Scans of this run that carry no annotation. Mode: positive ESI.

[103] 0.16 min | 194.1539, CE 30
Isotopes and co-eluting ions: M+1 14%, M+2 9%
[
194.154: 100.0
135.044: 6.6
98.060: 1.5
]

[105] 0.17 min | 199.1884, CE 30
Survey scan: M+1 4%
[
199.189: 100.0
74.097: 2.0
100.076: 1.0
80.948: 0.9
]

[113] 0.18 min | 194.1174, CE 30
[
194.120: 100.0
135.044: 35.3
98.060: 8.6
104.070: 3.9
]

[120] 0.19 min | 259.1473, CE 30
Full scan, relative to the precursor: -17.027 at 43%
[
80.948: 100.0
219.050: 16.2
]

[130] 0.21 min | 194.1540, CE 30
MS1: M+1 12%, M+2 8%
[
194.154: 100.0
135.044: 7.0
98.060: 1.4
]

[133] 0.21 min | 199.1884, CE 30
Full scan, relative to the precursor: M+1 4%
[
199.189: 100.0
74.097: 2.1
80.948: 1.0
100.076: 1.0
]

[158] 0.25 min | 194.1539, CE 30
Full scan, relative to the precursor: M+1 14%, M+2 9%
[
194.154: 100.0
135.044: 6.5
98.060: 1.6
]

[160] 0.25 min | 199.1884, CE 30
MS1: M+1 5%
[
199.189: 100.0
74.096: 2.2
80.948: 1.1
]

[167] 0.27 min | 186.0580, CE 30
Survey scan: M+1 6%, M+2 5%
[
186.058: 100.0
106.065: 6.3
168.047: 2.3
93.057: 1.1
]

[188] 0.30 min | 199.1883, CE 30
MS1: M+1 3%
[
199.189: 100.0
74.096: 2.0
80.948: 1.2
100.076: 0.8
82.945: 0.5
]

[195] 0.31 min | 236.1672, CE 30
[
104.071: 100.0
219.048: 46.9
236.168: 44.4
171.120: 21.4
141.000: 9.1
133.104: 6.0
95.049: 4.9
143.005: 4.6
]

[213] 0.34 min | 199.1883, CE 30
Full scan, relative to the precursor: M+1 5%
[
199.189: 100.0
74.096: 1.9
80.948: 0.9
100.075: 0.8
]

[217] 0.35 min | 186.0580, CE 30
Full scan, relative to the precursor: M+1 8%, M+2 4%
[
186.058: 100.0
106.065: 5.9
168.048: 2.1
93.057: 1.2
]

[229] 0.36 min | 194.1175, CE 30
[
194.120: 100.0
135.044: 39.8
98.060: 8.5
]

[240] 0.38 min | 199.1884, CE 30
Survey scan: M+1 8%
[
199.189: 100.0
74.096: 2.1
80.948: 1.4
100.076: 0.9
82.945: 0.5
]

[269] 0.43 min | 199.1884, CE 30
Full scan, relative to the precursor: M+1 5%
[
199.189: 100.0
74.096: 2.1
]

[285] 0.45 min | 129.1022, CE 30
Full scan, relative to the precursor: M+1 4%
[
129.102: 100.0
111.092: 27.3
]

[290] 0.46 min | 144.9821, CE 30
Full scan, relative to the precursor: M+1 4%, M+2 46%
[
121.966: 100.0
139.216: 6.0
80.495: 5.6
88.843: 5.3
]

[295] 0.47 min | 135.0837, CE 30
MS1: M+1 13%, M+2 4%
[
93.037: 100.0
97.955: 22.3
82.797: 18.9
83.457: 18.8
]

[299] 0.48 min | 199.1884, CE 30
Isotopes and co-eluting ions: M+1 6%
[
199.189: 100.0
74.096: 2.5
100.076: 1.0
83.085: 0.9
]

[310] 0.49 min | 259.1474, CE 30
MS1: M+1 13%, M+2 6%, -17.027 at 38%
[
80.948: 100.0
219.054: 33.5
170.873: 18.2
72.986: 17.2
]

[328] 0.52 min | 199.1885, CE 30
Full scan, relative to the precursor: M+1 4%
[
199.189: 100.0
74.096: 2.3
]

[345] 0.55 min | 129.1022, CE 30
[
129.102: 100.0
111.091: 28.1
]

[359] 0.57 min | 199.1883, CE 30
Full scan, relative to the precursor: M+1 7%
[
199.189: 100.0
74.096: 2.3
100.076: 1.0
80.948: 0.8
]

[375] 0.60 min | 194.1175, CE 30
[
194.119: 100.0
135.044: 36.2
98.060: 6.5
]

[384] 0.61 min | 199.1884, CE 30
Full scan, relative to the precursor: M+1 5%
[
199.189: 100.0
74.096: 2.2
80.948: 1.1
100.075: 0.9
]

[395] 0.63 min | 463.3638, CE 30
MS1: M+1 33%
[
88.112: 100.0
463.363: 2.9
]

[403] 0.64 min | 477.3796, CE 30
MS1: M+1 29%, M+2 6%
[
102.128: 100.0
]

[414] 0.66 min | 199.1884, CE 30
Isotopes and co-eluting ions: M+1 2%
[
199.189: 100.0
74.096: 1.9
100.076: 1.2
80.948: 0.9
]

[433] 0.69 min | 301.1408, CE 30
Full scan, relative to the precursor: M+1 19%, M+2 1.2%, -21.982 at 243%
[
301.142: 100.0
218.170: 2.6
]

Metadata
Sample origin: Homo sapiens
MS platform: Thermo Q Exactive HF hybrid Orbitrap
Treatment: fatty acid supplementation
Method: reversed phase C18, positive mode
Material: iPSC-derived cardiomyocytes
Time: 6 days
Genotype: HADHA mutant
Mass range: lowmz
Project: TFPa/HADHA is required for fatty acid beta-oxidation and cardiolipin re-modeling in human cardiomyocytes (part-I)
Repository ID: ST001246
